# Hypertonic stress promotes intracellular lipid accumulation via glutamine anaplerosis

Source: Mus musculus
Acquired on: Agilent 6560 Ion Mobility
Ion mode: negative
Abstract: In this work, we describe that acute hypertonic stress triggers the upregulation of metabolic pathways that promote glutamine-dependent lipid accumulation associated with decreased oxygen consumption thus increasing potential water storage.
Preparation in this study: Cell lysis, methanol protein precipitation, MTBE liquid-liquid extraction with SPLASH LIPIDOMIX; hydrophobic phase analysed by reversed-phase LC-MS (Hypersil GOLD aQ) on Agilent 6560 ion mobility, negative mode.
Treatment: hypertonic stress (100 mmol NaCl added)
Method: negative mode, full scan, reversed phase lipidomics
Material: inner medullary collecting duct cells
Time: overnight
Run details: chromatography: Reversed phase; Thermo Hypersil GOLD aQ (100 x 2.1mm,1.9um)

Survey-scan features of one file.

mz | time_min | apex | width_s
259.1181 | 22.90 | 1.6e4 | 34
215.0923 | 22.90 | 1.5e4 | 42
245.1024 | 22.92 | 8.2e3 | 31
804.5741 | 22.97 | 1.0e4 | 18
776.5445 | 22.99 | 7.6e3 | 13
145.0505 | 23.05 | 1.5e4 | 21
506.3326 | 23.05 | 9.4e3 | 11
146.9648 | 23.20 | 1.1e4 | 31
304.9131 | 23.30 | 7.7e3 | 22
184.9498 | 23.45 | 1.1e4 | 18
136.9832 | 23.52 | 1.4e4 | 34
206.9722 | 23.57 | 1.6e4 | 103
210.9491 | 23.57 | 8.5e3 | 28
180.9881 | 27.38 | 1.4e4 | 20
244.9926 | 27.43 | 7.8e3 | 5
276.9942 | 27.71 | 1.0e4 | 72
204.9899 | 27.83 | 1.2e4 | 57
180.9888 | 27.85 | 7.4e3 | 59
421.1862 | 27.86 | 2.1e4 | 8
245.0001 | 27.86 | 8.4e3 | 26
201.1127 | 27.88 | 1.0e4 | 11
230.9877 | 28.03 | 1.2e4 | 37
236.9964 | 28.11 | 1.1e4 | 102
301.0032 | 28.11 | 7.6e3 | 24
242.9883 | 28.15 | 1.2e4 | 67
262.9963 | 28.21 | 9.3e3 | 26
369.0017 | 28.26 | 9.4e3 | 45
387.0211 | 28.28 | 1.0e4 | 29
353.0077 | 28.28 | 7.6e3 | 35
294.9954 | 28.31 | 9.0e3 | 9
401.0121 | 28.31 | 8.3e3 | 11
323.0109 | 28.38 | 1.3e4 | 88
262.9926 | 28.38 | 9.5e3 | 26
264.9905 | 28.38 | 8.2e3 | 33
294.9998 | 28.39 | 9.2e3 | 43
257.0022 | 28.39 | 8.5e3 | 101
254.9893 | 28.43 | 1.1e4 | 8
274.9965 | 28.43 | 9.2e3 | 82
285.0008 | 28.43 | 7.6e3 | 15
215.1283 | 28.44 | 1.4e4 | 10
